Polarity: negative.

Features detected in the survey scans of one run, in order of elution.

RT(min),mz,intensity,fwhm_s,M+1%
5.96,86.033,1.5e5,25,-
5.96,400.034,1.2e5,3,-
5.96,207.015,1.2e5,24,-
5.96,353.037,1.2e5,33,-
5.96,583.061,1.2e5,19,33
5.96,422.060,1.1e5,11,-
5.96,387.019,1.0e5,40,-
5.96,469.011,9.2e4,22,-
5.96,125.900,9.1e4,13,-
5.96,112.004,8.7e4,16,-
5.96,308.987,8.4e4,24,-
5.96,565.051,7.0e4,18,-
5.96,305.052,6.5e4,25,-
5.96,313.019,6.4e4,28,-
5.96,429.053,6.4e4,17,-
5.96,338.973,5.4e4,7,-
5.96,417.060,5.1e4,6,-
5.96,263.041,4.8e4,7,-
5.96,273.073,4.7e4,28,-
5.96,352.025,4.5e4,9,-
5.96,464.086,4.4e4,12,-
5.96,297.023,4.3e4,4,-
5.98,275.041,1.5e5,24,-
5.98,366.058,5.1e4,23,-
5.99,373.023,5.3e5,37,16
5.99,395.048,5.1e5,34,18
5.99,321.047,4.6e5,21,-
5.99,408.048,4.3e5,33,-
5.99,148.044,4.0e5,27,-
5.99,88.988,3.4e5,16,-
5.99,218.031,3.1e5,22,-
5.99,200.021,3.1e5,33,-
5.99,289.038,3.0e5,12,11
5.99,158.994,2.8e5,24,-
5.99,395.065,2.5e5,22,23
5.99,100.004,2.4e5,36,-
5.99,423.060,2.2e5,7,-
5.99,418.044,1.8e5,19,-
5.99,295.031,1.8e5,23,-
5.99,217.016,1.7e5,48,-
5.99,389.053,1.6e5,49,-
5.99,557.066,1.4e5,12,-
5.99,361.023,1.1e5,12,-
5.99,214.120,1.1e5,22,-
5.99,399.043,1.1e5,15,-
5.99,512.090,1.0e5,6,-
5.99,487.021,9.2e4,25,-
5.99,303.036,8.1e4,15,-
5.99,425.004,8.0e4,7,-
5.99,103.023,7.6e4,24,-
5.99,337.907,6.8e4,9,-
5.99,555.067,6.6e4,13,-
5.99,305.033,6.6e4,4,-
5.99,206.067,6.1e4,69,-
5.99,292.068,5.8e4,9,-
5.99,235.027,5.8e4,19,-
5.99,247.064,5.6e4,6,-
5.99,400.074,4.7e4,36,-
5.99,451.000,4.6e4,4,-
5.99,404.053,4.2e4,6,-
6.01,439.055,5.6e4,25,-
6.01,441.070,5.1e4,8,-
6.01,419.069,3.4e5,22,-
6.01,351.022,2.9e5,20,-
6.01,118.015,2.4e5,33,-
6.01,365.055,2.3e5,23,-
6.01,175.014,2.2e5,25,-
6.01,178.044,1.5e5,115,-
6.01,412.074,1.3e5,19,-
6.01,138.020,1.1e5,58,-
6.01,87.045,9.0e4,43,-
6.01,410.059,7.8e4,13,-
6.01,226.013,6.9e4,9,-
6.01,188.021,6.1e4,79,-
6.01,145.051,5.6e4,12,-
6.01,149.945,5.2e4,9,-
6.01,272.041,5.2e4,4,-
6.01,426.058,5.1e4,30,-
6.01,267.029,5.1e4,4,-
6.01,402.109,4.9e4,39,-
6.01,367.042,4.7e4,29,-
6.01,341.014,4.3e4,25,-
6.01,441.016,4.3e4,10,-
6.04,484.095,1.1e5,7,-
6.04,94.030,8.7e4,36,-
6.04,192.040,8.6e4,13,-
6.04,152.036,7.2e4,10,-
6.04,251.018,7.1e4,32,-
6.04,232.047,6.9e4,7,-
6.04,88.012,6.6e4,21,-
6.04,238.073,4.9e4,10,-
6.04,144.968,4.7e4,27,-
6.04,461.025,4.3e4,33,-
6.06,408.060,3.1e5,72,-
6.06,172.026,2.1e5,75,-
6.06,146.025,6.8e4,22,-
6.06,437.039,5.5e4,6,-
6.06,281.028,5.2e4,36,-
6.06,325.019,4.9e4,33,-
6.06,255.063,4.2e4,6,-
6.09,88.988,2.9e5,6,-
6.09,201.089,2.9e5,18,-
6.09,372.027,1.6e5,20,-
6.09,407.029,1.6e5,27,22
6.09,118.999,6.3e4,24,-
6.09,398.058,5.9e4,42,-
6.09,130.993,5.9e4,9,-
6.09,125.025,4.8e4,7,-
6.11,123.057,5.9e4,9,-
6.11,363.057,4.2e4,7,-
6.14,154.015,1.4e5,42,-
6.14,255.013,6.8e4,17,-
6.14,247.046,4.8e4,4,-
6.14,388.022,4.5e4,7,-
6.16,427.055,1.7e5,32,-
6.16,599.021,7.1e4,3,-
6.16,154.058,5.4e5,28,-
6.16,384.098,8.6e4,33,-
6.16,274.057,5.6e4,6,-
6.16,171.067,4.5e4,6,-
6.16,201.041,4.4e4,10,-
6.18,338.046,8.2e4,15,-
6.18,423.040,5.9e4,57,-
6.19,327.058,1.9e5,36,-
6.19,129.030,1.3e5,48,-
6.19,191.030,1.2e5,21,-
6.19,163.018,9.8e4,12,-
6.19,125.900,8.4e4,9,-
6.19,191.032,7.7e4,10,-
6.19,112.004,6.2e4,6,-
6.19,228.052,6.1e4,19,-
6.19,293.069,5.1e4,4,-
6.19,226.013,4.7e4,4,-
6.19,391.054,4.6e4,7,-
6.21,128.981,1.0e5,18,-
6.21,181.012,8.0e4,19,-
6.21,88.012,5.3e4,16,-
6.24,88.988,2.1e5,27,-
6.24,357.057,2.0e5,58,-
6.24,191.011,1.6e5,9,-
6.24,129.015,1.5e5,19,-
6.24,129.016,1.1e5,9,-
6.24,157.087,6.7e4,18,-
6.24,169.015,6.4e4,16,-
6.24,359.024,5.6e4,82,-
6.24,149.945,5.1e4,29,-
6.24,83.025,5.0e4,7,-
6.24,390.983,4.5e4,63,-
6.24,277.145,4.2e4,6,-
6.26,380.053,1.8e5,63,-
6.26,397.044,5.6e4,25,-
6.26,377.035,5.4e4,42,-
6.26,373.064,2.4e5,54,-
6.26,176.029,8.5e4,37,-
6.26,100.986,5.4e4,31,-
6.26,185.082,4.6e4,9,-
6.26,146.025,4.6e4,24,-
6.26,157.051,4.3e4,10,-
6.29,315.034,5.0e4,39,-
6.31,405.030,1.0e5,29,-
6.31,96.009,4.6e4,65,-
6.31,137.941,4.3e4,10,-
6.34,125.900,6.9e4,15,-
6.36,378.049,5.3e4,6,-
6.39,683.115,7.4e4,25,-
6.39,162.041,4.8e4,16,-
6.41,163.018,1.1e5,15,-
6.41,143.035,5.7e4,19,-
6.41,869.150,4.3e4,26,-
6.43,459.026,4.6e4,11,-
6.44,180.990,6.5e4,56,-
6.44,363.057,6.0e4,27,-
6.49,71.014,4.9e5,38,-
6.49,351.039,2.4e5,39,-
6.49,369.014,8.3e4,5,-
6.49,123.057,4.3e4,57,-
6.49,391.054,4.2e4,27,-
6.51,261.043,2.6e5,25,-
6.51,361.058,9.8e4,33,-
6.51,260.046,5.9e4,27,-
6.51,350.043,5.6e4,34,-
6.51,163.018,1.0e5,39,-
6.51,149.034,4.7e4,12,-
6.54,147.947,1.1e5,85,-
6.54,162.970,7.1e4,63,-
6.54,127.040,4.9e4,12,-
6.54,122.025,4.4e4,21,-
6.56,591.065,4.9e4,45,-
6.56,129.014,7.6e4,6,-
6.59,362.055,3.8e5,39,-
6.59,233.155,6.9e4,4,-
6.59,125.900,6.4e4,11,-
6.59,127.999,6.1e4,12,-
6.59,305.033,4.9e4,6,-
6.59,191.092,4.6e4,11,-
6.59,169.015,4.4e4,18,-
6.59,316.037,4.4e4,35,-
6.64,426.071,1.4e5,7,-
6.64,347.043,7.6e4,3,-
6.64,375.039,7.3e4,3,-
